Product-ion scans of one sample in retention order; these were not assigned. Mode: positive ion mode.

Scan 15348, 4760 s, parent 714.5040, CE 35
main peaks, 15-100%: 573.4762
other peaks, 0-15%: 695.5680

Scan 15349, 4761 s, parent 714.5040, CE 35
main peaks, 15-100%: 574.5636	575.5557
other peaks, 0-15%: 378.3041	629.7943

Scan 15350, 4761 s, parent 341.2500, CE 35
main peaks, 15-100%: 323.3376

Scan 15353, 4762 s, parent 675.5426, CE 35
main peaks, 15-100%: 338.1412	374.1906	382.2423	393.2809	433.3596	480.2362	512.2949	516.5832	520.3182	523.6362	524.7172	529.6255	559.4595	573.5705	586.5016	597.4410	638.0656	657.3888
other peaks, 0-15%: 251.9778	359.9573	399.9330	633.4273

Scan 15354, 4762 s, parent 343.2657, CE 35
main peaks, 15-100%: 325.2610

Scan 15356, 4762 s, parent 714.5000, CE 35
main peaks, 15-100%: 573.6202
other peaks, 0-15%: 696.3694

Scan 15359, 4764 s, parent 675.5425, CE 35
main peaks, 15-100%: 232.9074	313.8005	453.1047	475.3832	487.1065	508.1793	587.5941	648.4857	657.5733

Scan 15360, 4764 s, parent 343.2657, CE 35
main peaks, 15-100%: 325.2741

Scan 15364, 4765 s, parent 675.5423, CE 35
main peaks, 15-100%: 405.1068	644.0477	657.5508
other peaks, 0-15%: 298.3016	336.2451	337.2642	444.0819	516.2935	526.2637	554.5317	559.4944	587.7739	624.9606	639.2361	656.4482	658.2774

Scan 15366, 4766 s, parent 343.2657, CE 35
main peaks, 15-100%: 325.2666

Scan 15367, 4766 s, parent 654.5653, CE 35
main peaks, 15-100%: 355.3962	381.3138	383.3059	409.3939	549.4700	637.6827
other peaks, 0-15%: 285.2331	384.1072	439.6573	521.4194	637.0739

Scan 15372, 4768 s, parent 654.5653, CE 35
main peaks, 15-100%: 395.4566	409.3536	492.3259	521.4962	549.4297	605.7805	637.5532
other peaks, 0-15%: 354.8307	381.3881	423.2588	458.3217	550.2044	583.7012	644.9505

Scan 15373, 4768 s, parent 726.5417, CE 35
main peaks, 15-100%: 337.3612	390.4207	585.3834
other peaks, 0-15%: 364.4510	388.3574	708.5621

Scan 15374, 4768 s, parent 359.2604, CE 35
main peaks, 15-100%: 265.2893	341.2010
other peaks, 0-15%: 251.1600	323.3632

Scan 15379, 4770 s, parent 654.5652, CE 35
main peaks, 15-100%: 355.3423	381.3476	383.3685	409.4197	549.5784	637.5276
other peaks, 0-15%: 521.6124	636.4950

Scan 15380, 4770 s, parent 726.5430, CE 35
main peaks, 15-100%: 337.3946	390.3382
other peaks, 0-15%: 362.3240	549.5456	708.5361

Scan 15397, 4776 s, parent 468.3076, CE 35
main peaks, 15-100%: 184.0712	450.4270

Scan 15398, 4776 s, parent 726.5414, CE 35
main peaks, 15-100%: 390.3523	585.3046
other peaks, 0-15%: 258.1528	290.3254	308.0497	337.2560	365.9967	388.1774	464.3523	541.5258	549.6099	708.1736

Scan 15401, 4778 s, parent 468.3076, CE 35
main peaks, 15-100%: 450.3484
other peaks, 0-15%: 184.0920

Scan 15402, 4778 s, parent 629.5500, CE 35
main peaks, 15-100%: 355.2808	356.3903	383.3901	384.3962	523.4161	524.5661
other peaks, 0-15%: 328.1965	475.2198	488.5765	583.1296	611.7342	612.6639

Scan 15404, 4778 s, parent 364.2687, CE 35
main peaks, 15-100%: 119.0498	126.9795	154.9961	236.8234	275.1518	305.2619	308.0769	346.0522	346.9170	354.8385	355.7651
other peaks, 0-15%: 122.9520	145.0222	153.0378	201.2546	215.9793	219.1463	314.9691	323.0400

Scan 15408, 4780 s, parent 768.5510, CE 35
main peaks, 15-100%: 627.6055
other peaks, 0-15%: 490.4808	727.3039

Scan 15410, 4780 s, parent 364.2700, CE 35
main peaks, 15-100%: 112.8420	203.1159	227.1458	230.9654	237.2947	266.0793	277.2914	296.7180	315.1387	328.2285	329.0229	346.0874	346.9546
other peaks, 0-15%: 125.1075	150.8446	207.2631	259.2984	260.2871	282.9107	305.3813	320.2028	332.1627

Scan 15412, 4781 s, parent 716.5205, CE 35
main peaks, 15-100%: 575.5552
other peaks, 0-15%: 574.4291

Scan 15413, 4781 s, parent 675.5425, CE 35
main peaks, 15-100%: 316.2411	347.1237	443.0673	459.3109	493.9365	514.1194	535.5331	559.3189	613.4807	616.2391	623.4086	625.3528	638.2916	640.1912	658.0316	658.7963
other peaks, 0-15%: 373.9684	496.0504	519.0953

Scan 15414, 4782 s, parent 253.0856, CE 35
main peaks, 15-100%: 123.0226	141.1081	151.0425	182.9502	197.1841	207.1660	209.1447	210.9814	225.1742	235.1469	247.0576
other peaks, 0-15%: 99.0522	132.9871	137.0748	167.8130	168.9915	177.2213	182.0696	216.8696	226.1631	251.0657

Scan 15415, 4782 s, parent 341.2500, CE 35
main peaks, 15-100%: 323.3315
other peaks, 0-15%: 247.2989	305.2415

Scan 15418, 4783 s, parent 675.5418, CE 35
main peaks, 15-100%: 467.1088	640.4915	658.1559	667.8422

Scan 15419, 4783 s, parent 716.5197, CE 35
main peaks, 15-100%: 575.5225
other peaks, 0-15%: 574.5294

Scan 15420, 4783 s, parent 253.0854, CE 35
main peaks, 15-100%: 150.9440	197.2386	210.9706	235.2042	237.9580
other peaks, 0-15%: 109.1164	114.8656	140.9978	174.8548	177.2081	183.1858	190.1313	190.9279	199.0189	201.1654	206.1898	217.1527	229.1872	231.9781	239.8895	246.9866	251.3036

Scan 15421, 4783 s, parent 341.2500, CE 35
main peaks, 15-100%: 323.2629
other peaks, 0-15%: 197.1142

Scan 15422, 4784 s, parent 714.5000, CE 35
main peaks, 15-100%: 573.6119

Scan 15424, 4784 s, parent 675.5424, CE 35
main peaks, 15-100%: 333.2761	343.0413	535.6307	599.4232	609.1506	658.4014	659.5936
other peaks, 0-15%: 236.7507	257.3209	265.8516	293.0484	366.2662	368.9615	375.3745	462.3969	518.5737	611.6949	616.3168	641.6265

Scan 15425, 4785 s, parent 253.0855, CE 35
main peaks, 15-100%: 109.0452	129.0571	141.1490	149.1135	151.0189	185.1440	195.1769	207.1397	217.2480	225.2653	235.2644	237.9547
other peaks, 0-15%: 129.9973	147.8419	151.9330	190.0353	192.8150	211.0466	236.1100	246.8859

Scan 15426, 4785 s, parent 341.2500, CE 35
main peaks, 15-100%: 323.3344

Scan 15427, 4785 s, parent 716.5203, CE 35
main peaks, 15-100%: 575.5529
other peaks, 0-15%: 419.4662	573.6197	658.4927

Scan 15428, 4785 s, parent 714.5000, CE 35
main peaks, 15-100%: 573.5339
other peaks, 0-15%: 350.3275

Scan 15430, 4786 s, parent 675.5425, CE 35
main peaks, 15-100%: 625.7726	657.5261
other peaks, 0-15%: 260.9082	325.0193	363.6885	375.1780	407.0664	430.9861	438.6943	513.2313	526.8477	587.8011	598.1154	629.2062	639.2621	660.0488

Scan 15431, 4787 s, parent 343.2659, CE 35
main peaks, 15-100%: 325.3276

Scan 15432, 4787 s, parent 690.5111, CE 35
main peaks, 15-100%: 549.5588

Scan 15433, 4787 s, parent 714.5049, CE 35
main peaks, 15-100%: 573.6185
other peaks, 0-15%: 572.9399

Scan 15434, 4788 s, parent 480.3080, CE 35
main peaks, 15-100%: 339.3014
other peaks, 0-15%: 462.2589

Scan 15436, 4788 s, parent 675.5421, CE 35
main peaks, 15-100%: 336.0218	545.1613	656.6949	658.4708

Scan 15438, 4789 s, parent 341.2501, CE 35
main peaks, 15-100%: 325.3539

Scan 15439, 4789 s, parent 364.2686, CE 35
main peaks, 15-100%: 159.0137	165.0792	181.1525	185.1856	189.1053	195.0861	202.9668	272.1078	295.0187	297.6945	301.2726	318.3578	328.1703	346.1698	347.0930
other peaks, 0-15%: 112.8800	125.1164	151.0355	207.1549	211.2015

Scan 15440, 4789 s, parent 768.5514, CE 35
main peaks, 15-100%: 627.0811	627.6904
other peaks, 0-15%: 353.4193	750.4443

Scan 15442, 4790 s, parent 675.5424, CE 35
main peaks, 15-100%: 433.9123	592.2043	657.4711
other peaks, 0-15%: 288.0467	307.1727	341.3030	353.2614	383.0145	397.0952	449.8498	502.1177	534.4905	538.5626	595.0534	615.3536	644.2741

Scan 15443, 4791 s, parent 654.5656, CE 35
main peaks, 15-100%: 354.8344	381.3954	383.2809	409.3475	549.6321	637.4789
other peaks, 0-15%: 437.2451	495.2040	546.7748	634.0892

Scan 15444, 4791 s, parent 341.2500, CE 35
main peaks, 15-100%: 325.3218

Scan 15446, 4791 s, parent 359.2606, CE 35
main peaks, 15-100%: 323.2913	341.3005	350.1718
other peaks, 0-15%: 228.1101	251.3154	253.0788	307.2707	314.6847

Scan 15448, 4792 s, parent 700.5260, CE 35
main peaks, 15-100%: 337.3398	364.3212
other peaks, 0-15%: 642.3486	682.5453	683.4299

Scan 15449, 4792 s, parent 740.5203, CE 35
main peaks, 15-100%: 599.8099	600.5491

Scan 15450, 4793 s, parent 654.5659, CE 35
main peaks, 15-100%: 355.3749	409.4103	549.5700	636.7049	637.5538

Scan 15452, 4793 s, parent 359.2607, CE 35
main peaks, 15-100%: 251.2375	341.2411
other peaks, 0-15%: 247.1190	265.2943	323.2539	342.1073

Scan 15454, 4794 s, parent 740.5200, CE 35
main peaks, 15-100%: 599.6075

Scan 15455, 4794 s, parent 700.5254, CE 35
main peaks, 15-100%: 337.4105	364.3752
other peaks, 0-15%: 266.2859	362.3009	682.4946

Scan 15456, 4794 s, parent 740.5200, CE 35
main peaks, 15-100%: 599.5048	600.5988

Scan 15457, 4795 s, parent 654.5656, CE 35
main peaks, 15-100%: 355.2577	381.4254	409.3417	549.4725	637.5154
other peaks, 0-15%: 357.1315	383.3237	555.4289	595.7304

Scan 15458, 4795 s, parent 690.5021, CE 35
main peaks, 15-100%: 549.5225
other peaks, 0-15%: 510.8740	672.3422

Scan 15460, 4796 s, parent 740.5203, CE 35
main peaks, 15-100%: 599.5756

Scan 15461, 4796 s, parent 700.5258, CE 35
main peaks, 15-100%: 337.4011	364.3596
other peaks, 0-15%: 682.5543

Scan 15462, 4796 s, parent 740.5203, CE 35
main peaks, 15-100%: 599.8234	600.5604

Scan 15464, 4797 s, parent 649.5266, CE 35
main peaks, 15-100%: 183.9416	422.3357	613.3302	614.5483	631.5663	640.9941
other peaks, 0-15%: 196.8498	355.1783	356.7066	425.3623	522.3885	553.8170	587.7906

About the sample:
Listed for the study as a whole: food metagenome, blank sample
Instrument: LTQ-FT (Thermo Fisher Scientific)
Sample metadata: food: Cheeses (processed); organism: food metagenome
Project: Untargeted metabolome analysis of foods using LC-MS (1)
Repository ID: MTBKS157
